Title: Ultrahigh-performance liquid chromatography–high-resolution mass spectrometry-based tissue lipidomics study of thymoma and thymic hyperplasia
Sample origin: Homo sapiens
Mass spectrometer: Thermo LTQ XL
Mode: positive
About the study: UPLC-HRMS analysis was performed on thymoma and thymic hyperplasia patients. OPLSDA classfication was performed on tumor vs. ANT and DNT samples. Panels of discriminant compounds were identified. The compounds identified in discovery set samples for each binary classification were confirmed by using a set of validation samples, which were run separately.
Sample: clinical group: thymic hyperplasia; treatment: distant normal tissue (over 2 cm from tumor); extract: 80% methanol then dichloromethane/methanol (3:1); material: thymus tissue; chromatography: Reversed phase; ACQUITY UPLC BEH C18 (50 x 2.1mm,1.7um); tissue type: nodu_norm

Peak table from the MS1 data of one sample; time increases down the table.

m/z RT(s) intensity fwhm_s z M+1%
198.273 250 8.1e3 13 - -
429.393 253 9.3e3 49 - -
429.395 255 1.4e4 29 - -
123.055 256 4.5e4 133 - -
384.336 257 1.4e4 31 - -
538.517 257 1.0e4 8 1 39
788.542 257 9.3e3 18 1 45
384.331 257 8.9e3 9 - -
804.553 259 3.1e4 12 1 37
358.368 261 2.6e4 128 - -
670.467 261 1.2e4 9 1 45
900.558 262 9.6e3 13 1 54
698.498 263 1.3e4 13 1 34
114.091 263 1.3e4 34 - -
157.134 263 1.2e4 35 - -
717.552 265 7.9e3 9 1 42
386.348 266 8.7e3 5 - -
113.107 267 4.2e4 147 - -
368.425 267 8.5e3 41 - -
182.165 267 7.9e3 111 - -
436.342 271 4.8e4 124 - -
402.349 272 3.8e4 7 1 17
462.393 272 9.7e3 8 1 25
452.384 272 9.2e3 56 - -
198.275 272 7.9e3 11 - -
854.568 273 2.6e4 9 1 46
429.418 273 1.2e4 17 - -
457.436 274 3.4e4 94 1 21
876.558 274 2.1e4 10 1 45
428.365 276 1.6e4 9 - -
675.572 276 1.0e4 11 1 40
171.149 278 7.2e4 121 - -
447.383 279 4.2e4 8 1 19
198.275 279 8.2e3 7 - -
508.471 282 8.9e3 9 1 36
678.506 283 1.3e4 10 1 45
396.420 285 6.4e4 7 1 15
384.335 285 2.0e4 23 - -
701.538 286 1.8e4 10 1 43
767.685 286 1.1e4 20 1 50
846.599 286 8.4e3 12 1 49
701.582 287 1.5e4 10 - -
370.256 287 1.0e4 8 2 41
771.520 287 9.5e3 8 1 53
198.272 287 8.9e3 7 - -
138.055 288 5.8e4 292 - -
723.540 288 1.1e4 11 1 36
788.542 289 1.4e4 8 1 54
754.538 290 8.4e4 9 - -
427.389 296 1.2e4 78 - -
116.107 296 8.3e3 12 - -
726.530 299 3.9e4 6 1 56
431.411 299 2.6e4 64 - -
698.500 300 5.9e4 6 1 32
369.352 301 5.0e4 4 - -
111.091 301 4.7e4 246 - -
139.123 301 1.1e4 41 - -
1170.747 301 9.4e3 5 - -
774.564 302 5.3e4 7 1 37
429.422 302 8.7e3 10 - -
730.578 302 8.5e3 10 1 66
704.521 303 2.5e4 15 1 46
755.540 303 2.4e4 12 - -
804.552 303 1.6e4 9 1 49
429.397 303 1.2e4 8 - -
594.485 303 1.1e4 8 1 49
742.537 303 7.8e3 10 1 46
384.356 304 2.9e4 33 1 15
540.498 304 2.6e4 17 1 31
384.337 304 2.5e4 17 - -
731.564 304 1.1e4 5 - -
379.354 304 8.7e3 7 - -
675.676 305 4.2e4 5 - -
727.574 305 2.8e4 14 1 38
224.956 305 8.6e3 12 - -
412.378 306 2.3e4 17 - -
267.983 306 1.7e4 11 - -
808.510 306 1.6e4 12 1 44
338.328 306 1.4e4 4 - -
370.257 306 1.3e4 8 2 54
791.561 306 1.2e4 17 - -
409.017 306 1.2e4 10 - -
771.521 306 9.4e3 8 - -
487.039 306 9.3e3 8 - -
259.966 306 2.8e4 7 - -
355.368 306 2.3e4 11 - -
360.324 306 2.0e4 8 - -
223.149 306 1.5e4 12 - -
200.139 306 1.4e4 9 - -
356.352 306 1.3e4 15 1 22
283.019 306 1.1e4 9 - -
301.126 306 9.2e3 9 - -
856.584 307 2.7e4 15 1 50
265.008 307 1.9e4 7 - -
231.971 307 1.8e4 8 - -
336.326 307 1.5e4 13 - -
287.074 307 1.5e4 8 - -
274.018 307 1.3e4 7 - -
730.510 307 8.5e3 11 - -
172.076 307 8.2e3 8 - -
422.303 308 7.2e4 10 1 17
105.042 308 5.2e4 7 - -
384.360 308 1.8e4 40 - -
438.346 308 1.6e4 7 - -
478.461 308 1.6e4 6 1 39
434.323 308 1.6e4 11 - -
356.316 308 1.0e4 31 - -
990.523 308 9.4e3 8 - -
384.373 308 8.4e3 11 - -
383.400 308 8.2e3 6 - -
433.367 309 3.0e4 7 1 25
382.332 309 2.3e4 47 - -
806.631 309 1.7e4 12 1 48
792.553 309 1.6e4 9 1 54
384.935 309 1.2e4 10 - -
1168.824 309 7.9e3 6 - -
677.559 310 7.2e4 12 1 36
788.522 310 5.2e4 11 1 42
790.559 310 2.9e4 16 - -
828.549 310 1.9e4 7 1 59
251.144 310 1.8e4 23 - -
200.141 310 1.5e4 9 - -
746.512 310 1.3e4 11 1 41
428.388 310 1.0e4 8 - -
429.352 310 9.8e3 13 - -
962.531 310 8.6e3 7 1 58
198.273 311 2.0e4 16 - -
338.332 311 1.5e4 12 - -
201.645 311 1.2e4 11 - -
476.409 312 2.3e4 7 1 29
807.602 312 2.1e4 12 1 28
766.574 312 1.3e4 7 1 30
676.678 312 1.3e4 7 - -
244.191 312 9.7e3 20 - -
286.927 312 8.6e3 7 - -
428.336 312 8.1e3 14 - -
1169.830 312 8.1e3 6 - -
806.614 313 2.9e4 10 1 58
115.123 313 2.6e4 41 - -
200.144 313 1.4e4 8 - -
806.503 313 1.4e4 10 - -
806.469 313 1.0e4 9 - -
806.454 313 9.7e3 7 - -
806.683 313 8.9e3 9 - -
806.644 314 1.3e4 12 - -
756.521 315 1.8e4 24 1 48
436.341 316 4.0e4 39 1 24
756.511 316 8.9e3 7 - -
130.159 317 2.3e4 29 - -
116.143 318 4.5e4 52 - -
806.545 318 2.4e4 9 - -
756.588 318 1.9e4 13 - -
384.338 318 1.8e4 11 - -
157.134 318 9.2e3 36 - -
429.415 319 1.3e4 28 - -
780.580 319 1.1e4 10 - -
324.217 320 9.4e3 26 - -
721.585 322 5.4e4 9 1 36
692.521 322 2.2e4 10 1 38
100.288 323 2.0e4 7 - -
806.534 323 1.6e4 6 - -
230.175 323 9.0e3 47 - -
384.329 323 8.4e3 24 - -
782.535 324 4.0e4 15 - -
104.107 324 2.6e4 37 - -
782.526 324 1.7e4 6 - -
182.165 324 7.8e3 22 - -
125.107 325 2.6e4 37 - -
782.688 325 1.3e4 9 - -
783.642 326 1.3e4 10 - -
804.550 327 2.1e4 10 1 61
783.533 327 1.9e4 10 - -
198.273 327 1.9e4 9 - -
195.645 327 1.4e4 13 - -
200.146 327 1.2e4 6 - -
756.629 327 9.5e3 20 - -
783.551 328 3.6e4 8 1 21
273.254 328 1.4e4 52 - -
757.534 328 1.0e4 7 - -
385.342 328 9.2e3 10 - -
764.559 329 6.2e4 12 - -
782.477 329 1.3e4 9 1 46
757.583 329 1.1e4 27 - -
782.660 329 9.3e3 8 1 47
429.362 329 9.2e3 23 - -
458.439 329 7.8e3 38 - -
782.636 330 2.4e4 8 - -
782.515 330 2.3e4 8 1 41
783.502 330 1.2e4 7 - -
770.560 330 1.1e4 11 - -
756.488 331 1.0e4 10 - -
756.619 331 8.9e3 26 - -
715.574 332 5.8e4 12 1 38
410.435 332 2.4e4 11 1 21
782.667 332 9.8e3 14 - -
338.334 332 9.7e3 9 - -
757.527 332 8.9e3 23 - -
782.522 333 2.2e4 4 - -
756.596 333 1.5e4 7 - -
783.613 333 1.5e4 8 - -
718.537 333 1.3e4 19 1 54
429.392 333 9.9e3 32 - -
198.270 334 1.6e4 8 - -
928.589 334 1.2e4 9 1 53
200.145 334 1.1e4 4 - -
790.537 334 1.0e4 11 1 59
338.327 334 9.6e3 9 - -
429.358 334 8.6e3 15 - -
861.546 337 9.4e3 11 - -
427.389 338 1.8e4 31 - -
794.568 338 1.4e4 15 1 60
782.524 338 1.3e4 5 - -
861.556 338 8.2e3 9 - -
738.507 339 2.7e4 9 1 47
457.436 339 2.7e4 32 - -
714.542 339 7.8e3 13 1 55
810.527 340 3.8e4 19 1 44
485.467 340 8.5e3 10 - -
822.599 342 2.9e4 11 1 47
384.334 342 1.3e4 13 - -
631.495 342 9.9e3 8 - -
494.493 343 4.4e4 9 1 24
836.542 343 9.5e3 20 - -
1192.801 343 9.5e3 9 1 75
782.542 344 2.1e4 3 1 48
198.274 344 1.6e4 12 - -
782.612 344 1.5e4 14 - -
756.524 344 1.4e4 11 - -
586.437 344 1.0e4 7 1 38
756.597 344 9.4e3 7 - -
772.527 345 2.9e4 10 1 61
790.574 347 8.1e4 10 1 52
631.483 347 1.6e4 9 - -
370.355 349 1.2e4 22 - -
787.529 350 3.3e4 35 - -
806.524 350 1.7e4 12 1 46
806.631 350 1.4e4 10 1 62
200.146 350 1.2e4 9 - -
632.486 350 8.3e3 10 - -
714.507 351 6.1e4 11 1 33
877.562 351 4.7e4 21 - -
745.577 351 9.9e3 10 1 50
1042.707 351 9.7e3 11 - -
201.645 351 9.2e3 10 - -
828.549 352 1.6e4 7 1 55
429.391 352 1.1e4 17 - -
205.075 352 8.7e3 28 - -
848.614 352 7.8e3 11 1 48
1194.817 353 3.2e4 10 1 83
807.598 353 2.7e4 9 1 54
809.571 353 2.3e4 12 1 23
767.686 353 2.1e4 22 1 51
384.356 353 1.9e4 11 - -
790.538 353 1.5e4 12 1 49
429.395 353 1.1e4 11 - -
369.352 354 5.8e4 22 - -
806.497 354 1.7e4 6 1 51
806.642 354 1.6e4 10 1 49
806.656 354 1.0e4 8 - -
722.512 355 6.0e4 10 1 38
806.612 355 2.9e4 11 - -
1041.704 355 2.1e4 10 - -
554.477 356 1.5e4 8 1 38
691.576 356 1.4e4 10 1 34
858.601 357 8.1e4 8 1 43
786.528 357 7.3e4 20 - -
431.411 357 2.9e4 40 - -
384.337 358 1.5e4 22 - -
443.395 358 1.3e4 36 - -
792.590 359 5.2e4 9 1 48
601.473 359 1.5e4 8 1 43
429.419 359 1.3e4 18 - -
102.129 359 8.0e3 12 - -
904.590 360 2.6e4 12 1 43
555.545 360 8.8e3 5 - -
384.338 361 1.2e4 5 - -
890.573 362 2.2e4 8 1 48
371.265 362 2.5e4 14 2 49
750.563 362 1.3e4 12 - -
890.587 363 1.0e4 9 - -
841.523 363 1.0e4 9 1 47
772.552 363 8.3e3 10 - -
703.517 364 6.4e4 14 1 66
704.543 364 4.4e4 4 - -
723.048 364 3.1e4 11 - -
704.689 364 1.8e4 12 - -
715.058 364 1.6e4 10 - -
907.517 364 1.3e4 6 - -
703.920 364 1.1e4 15 - -
338.333 364 1.1e4 16 - -
702.576 364 1.1e4 15 2 54
703.981 364 9.3e3 11 - -
703.492 365 5.5e4 9 1 46
703.474 365 3.8e4 11 1 46
703.345 365 1.6e4 14 2 133
703.893 365 1.3e4 10 2 96
723.551 365 1.2e4 13 - -
704.014 365 1.0e4 10 3 121
686.570 365 1.0e4 16 - -
704.025 365 8.4e3 11 - -
391.778 365 8.4e3 13 - -
1073.833 365 8.3e3 11 - -
703.628 366 8.1e4 13 1 32
703.510 366 7.0e4 9 1 59
703.653 366 5.7e4 13 1 40
715.551 366 4.1e4 13 2 100
704.629 366 3.6e4 10 1 26
703.720 366 3.6e4 10 1 42
703.736 366 3.5e4 10 1 27
703.429 366 3.4e4 6 3 66
704.512 366 3.1e4 10 - -
703.416 366 2.9e4 14 3 78
704.426 366 1.7e4 12 3 72
1066.851 366 1.6e4 7 2 174
703.277 366 1.3e4 14 2 117
703.875 366 1.3e4 14 3 65
703.989 366 1.2e4 13 3 66
703.971 366 1.1e4 12 3 94
704.154 366 1.1e4 10 1 49
698.190 366 9.0e3 16 - -
703.250 366 8.9e3 8 - -
696.893 366 8.4e3 7 - -
703.179 366 8.3e3 10 - -
703.188 366 7.8e3 9 - -
176.021 367 2.4e4 11 - -
200.146 367 2.1e4 7 - -
704.462 367 1.9e4 10 1 55
703.266 367 1.7e4 5 2 91
703.899 367 1.4e4 8 2 87
703.910 367 1.1e4 10 3 63
714.556 367 1.1e4 15 - -
703.296 367 1.1e4 15 2 132
705.403 367 1.0e4 12 - -
704.166 367 9.5e3 9 - -
704.144 367 8.5e3 8 3 205
703.942 367 8.2e3 9 3 117
704.136 367 8.1e3 12 3 172
705.411 367 8.0e3 9 3 195
175.896 368 4.6e4 15 2 14
1066.835 368 3.1e4 6 2 89
703.306 368 2.5e4 8 2 75
742.532 368 2.4e4 10 - -
176.147 368 1.9e4 16 - -
1074.330 368 1.8e4 6 2 71
742.561 368 1.6e4 11 - -
704.440 368 1.4e4 7 3 75
704.448 368 1.3e4 10 - -
703.239 368 1.3e4 9 1 56
156.241 368 1.2e4 6 - -
703.998 368 1.2e4 10 3 63
703.322 368 1.2e4 14 2 129
703.929 368 1.2e4 11 3 96
703.258 368 1.2e4 10 - -
704.059 368 1.1e4 8 3 105
703.121 368 1.1e4 6 - -
771.547 368 1.1e4 14 - -
704.007 368 1.0e4 15 3 74
156.352 368 1.0e4 5 - -
704.195 368 1.0e4 8 2 112
703.196 368 9.8e3 6 - -
707.598 368 9.0e3 7 - -
728.518 368 8.8e3 9 - -
703.162 368 8.4e3 5 - -
703.104 368 8.2e3 10 - -
703.950 368 8.1e3 14 3 119
709.028 368 7.8e3 11 - -
773.538 369 6.7e4 14 1 43
722.546 369 3.9e4 11 - -
685.566 369 3.3e4 9 - -
198.273 369 3.0e4 18 - -
704.670 369 2.0e4 16 1 40
184.073 369 2.0e4 9 - -
703.378 369 1.6e4 10 2 101
1066.345 369 1.4e4 6 - -
703.958 369 1.3e4 11 3 70
1074.353 369 9.8e3 6 - -
704.113 369 9.3e3 6 3 104
703.208 369 9.1e3 8 - -
705.317 369 8.2e3 10 - -
703.670 370 5.2e4 8 1 35
704.497 370 2.3e4 6 1 42
703.332 370 1.7e4 10 2 104
704.417 370 1.3e4 13 3 93
429.362 370 1.3e4 6 - -
703.150 370 8.6e3 7 - -
703.938 370 8.1e3 16 3 119
703.169 370 8.0e3 12 - -
705.556 371 2.6e4 12 1 53
776.578 371 2.5e4 7 1 57
705.603 371 2.3e4 10 - -
727.561 371 1.6e4 13 - -
704.618 372 5.8e4 13 - -
703.453 372 1.8e4 15 - -
703.369 372 1.1e4 16 2 109
384.337 372 8.2e3 5 - -
703.501 372 3.0e4 10 - -
704.532 372 2.5e4 6 - -
703.658 373 3.0e4 5 - -
788.530 373 1.3e4 16 - -
581.561 373 8.0e3 12 - -
